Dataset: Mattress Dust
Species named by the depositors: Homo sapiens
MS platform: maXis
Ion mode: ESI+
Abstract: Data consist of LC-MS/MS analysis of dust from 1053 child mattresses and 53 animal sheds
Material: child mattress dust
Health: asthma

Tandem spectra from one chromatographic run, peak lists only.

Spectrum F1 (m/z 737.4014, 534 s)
127.0349	33
215.0900	29
735.4920	53
737.4014	999

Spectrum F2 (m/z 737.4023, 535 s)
127.0370	24
171.0625	28
199.0934	23
259.1172	19
287.1435	29
737.4011	999

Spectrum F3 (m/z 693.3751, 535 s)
155.0702	36
171.0613	40
200.1012	58
243.1232	40
691.4592	158
693.3747	999

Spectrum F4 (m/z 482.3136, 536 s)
133.0862	93
480.3646	432
482.3130	999

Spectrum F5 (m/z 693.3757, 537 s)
127.0363	41
155.0681	40
171.0641	40
243.1218	37
691.4919	74
693.3743	999

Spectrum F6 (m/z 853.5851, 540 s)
473.3271	39
853.5837	999

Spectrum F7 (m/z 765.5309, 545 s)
368.3835	38
386.3945	39
427.2070	43
765.5308	999

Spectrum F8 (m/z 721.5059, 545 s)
718.4785	29
721.5049	999

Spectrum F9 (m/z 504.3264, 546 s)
315.2172	59
359.2450	104
421.1920	114
439.2017	53
501.3779	69
502.3829	57
504.3267	999

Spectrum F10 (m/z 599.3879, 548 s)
311.2580	55
599.3864	999

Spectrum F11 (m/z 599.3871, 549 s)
599.3856	999

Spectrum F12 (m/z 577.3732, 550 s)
575.4092	178
577.3732	999

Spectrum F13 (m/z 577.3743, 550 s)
575.4087	100
577.3729	999

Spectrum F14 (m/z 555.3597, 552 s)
471.2368	50
555.3597	999

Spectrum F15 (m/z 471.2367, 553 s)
142.9377	209
144.9339	19
347.2565	24
391.2798	41
471.2355	999

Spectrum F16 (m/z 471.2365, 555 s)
142.9395	197
391.2811	75
471.2361	999

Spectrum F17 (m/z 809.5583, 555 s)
471.2396	16
809.5586	999

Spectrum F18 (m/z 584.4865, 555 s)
109.1003	44
133.0855	50
177.1096	47
199.1335	804
200.1352	101
311.2938	999
312.2986	261
313.2964	44
584.4888	347

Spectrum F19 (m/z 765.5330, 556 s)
471.2374	8
765.5323	999

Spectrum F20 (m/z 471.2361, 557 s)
142.9387	135
391.2761	47
471.2358	999

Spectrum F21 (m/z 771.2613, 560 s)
149.0229	56
193.0501	757
194.0527	75
237.0764	88
407.0793	57
493.1784	99
494.1838	70
537.2063	114
538.2166	59
573.1002	99
659.1304	83
685.2245	348
686.2319	210
687.2356	55
771.2627	999

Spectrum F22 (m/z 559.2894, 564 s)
142.9382	41
439.3387	81
440.3429	25
479.3309	24
480.3352	10
501.3775	23
559.2878	999

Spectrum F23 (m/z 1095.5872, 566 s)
457.3524	25
559.2878	999
560.2916	257
561.2908	87
562.2914	20
603.3170	103
604.3134	43
605.3218	22
1095.5874	55

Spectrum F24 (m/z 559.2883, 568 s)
142.9403	32
177.1152	34
283.1705	39
439.3392	96
479.3321	45
501.3787	32
555.8632	40
557.4233	29
559.2885	999

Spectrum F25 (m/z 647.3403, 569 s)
299.0683	14
527.3902	56
528.4010	20
647.3405	999

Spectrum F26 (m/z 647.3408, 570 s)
527.3877	40
528.3953	18
543.3836	7
567.3823	15
647.3411	999

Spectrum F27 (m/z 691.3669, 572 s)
571.4162	31
572.4247	11
573.4230	5
589.4283	5
590.4248	7
604.2983	5
611.4189	5
688.4621	13
689.4770	9
691.3661	999

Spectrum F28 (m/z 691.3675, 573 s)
239.0856	8
571.4124	36
572.4183	17
590.4325	7
591.4338	11
691.3662	999

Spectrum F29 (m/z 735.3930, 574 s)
353.2298	12
615.4409	30
634.4540	14
635.4561	15
732.4648	11
735.3923	999

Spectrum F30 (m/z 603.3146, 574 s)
133.0874	42
483.3699	62
603.3119	999

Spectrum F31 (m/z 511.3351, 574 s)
133.0860	74
144.0751	71
460.3012	121
460.8017	70
511.3347	999

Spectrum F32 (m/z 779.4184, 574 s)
133.0851	21
166.0883	25
184.0738	47
369.2963	74
678.4814	31
679.4907	24
680.4879	21
779.4197	999

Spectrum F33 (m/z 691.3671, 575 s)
177.1175	10
571.4174	43
572.4183	22
691.3672	999

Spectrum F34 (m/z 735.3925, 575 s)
133.0857	13
177.1165	19
184.0733	19
325.2721	15
436.3437	46
615.4459	25
633.4464	10
635.4614	12
735.3936	999

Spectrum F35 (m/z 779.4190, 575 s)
133.0883	20
177.1109	21
184.0740	33
369.2984	120
370.3001	17
677.4783	20
779.4189	999

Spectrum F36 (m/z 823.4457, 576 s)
133.0866	20
703.4916	17
721.4918	25
722.5099	33
723.5091	21
735.3965	17
823.4462	999

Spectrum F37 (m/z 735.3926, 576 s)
133.0850	24
166.0876	17
177.1101	15
184.0713	9
325.2730	42
436.3398	77
437.3407	15
615.4406	22
616.4457	12
634.4604	12
635.4594	12
735.3928	999

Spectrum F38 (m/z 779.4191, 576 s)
184.0729	17
369.3009	36
659.4701	16
677.4728	17
678.4835	22
679.4778	19
779.4176	999

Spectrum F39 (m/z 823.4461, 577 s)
721.5064	18
722.5100	18
723.5021	25
735.3856	23
823.4451	999

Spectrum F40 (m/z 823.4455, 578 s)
133.0861	22
177.1118	16
703.4949	25
722.5082	46
723.5198	32
823.4445	999

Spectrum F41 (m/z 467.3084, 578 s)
133.0895	76
467.3074	999

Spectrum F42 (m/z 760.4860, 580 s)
133.0852	73
144.0788	80
184.0741	219
377.2170	43
677.4846	108
678.4924	75
760.4877	999

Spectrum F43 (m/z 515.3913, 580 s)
514.6525	30
514.9907	39
515.3909	999

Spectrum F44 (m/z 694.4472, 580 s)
133.0900	61
144.0804	53
177.1103	56
215.1299	42
289.1628	46
691.3624	293
691.4932	150
692.3689	208
692.4972	115
694.4465	999

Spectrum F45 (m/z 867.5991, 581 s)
867.4772	161
867.6002	999

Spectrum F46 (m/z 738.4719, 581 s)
133.0859	70
144.0764	46
166.0947	55
177.1092	35
465.2751	37
735.3915	301
735.5179	333
736.3921	232
736.5232	271
738.4716	999

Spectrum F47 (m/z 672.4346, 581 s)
133.0852	36
144.0778	112
166.0896	63
285.2007	45
672.4343	999

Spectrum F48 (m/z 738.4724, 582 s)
144.0778	78
735.3955	124
735.5173	750
736.3928	178
736.5237	504
738.4698	999

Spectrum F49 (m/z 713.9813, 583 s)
133.0866	973
144.0757	999
166.0925	710
177.1110	503
188.1016	511
221.1349	627
311.2907	417

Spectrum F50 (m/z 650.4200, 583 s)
144.0773	40
166.0887	34
177.1124	43
647.4611	62
648.4682	77
650.4192	999

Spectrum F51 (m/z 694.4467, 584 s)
133.0883	32
144.0770	25
166.0891	42
177.1147	37
377.2120	27
691.3741	27
691.4948	447
692.4031	24
692.4986	356
694.4461	999

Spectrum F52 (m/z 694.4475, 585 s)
133.0864	51
144.0774	43
166.0887	66
177.1143	66
188.1016	27
283.2628	59
311.2958	40
628.4052	37
657.9160	33
691.3995	43
691.4951	711
692.4996	499
694.4458	999

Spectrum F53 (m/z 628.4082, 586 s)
283.2637	48
628.4066	999

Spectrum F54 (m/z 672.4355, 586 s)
133.0873	25
144.0782	35
166.0928	42
177.1116	26
377.2166	27
672.4347	999

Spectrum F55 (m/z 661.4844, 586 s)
133.0874	49
628.4058	55
628.9133	35
657.9319	56
661.4866	999

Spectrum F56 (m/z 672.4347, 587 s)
133.0862	50
144.0781	42
166.0873	36
177.1131	41
283.2629	74
284.2644	41
670.4318	27
672.4343	999

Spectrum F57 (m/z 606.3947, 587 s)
133.0863	96
166.0901	65
221.1375	59
603.4431	824
604.4459	661
606.3953	999

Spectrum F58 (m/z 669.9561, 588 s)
133.0900	388
166.0911	162
177.1132	323
283.2625	999
284.2661	336
421.2426	187

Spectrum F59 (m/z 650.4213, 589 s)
133.0867	32
144.0773	24
177.1129	20
283.2654	44
647.4691	999
648.4736	673
650.4206	908

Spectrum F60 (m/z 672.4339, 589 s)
133.0861	240
283.2631	999
284.2683	137
672.4367	303
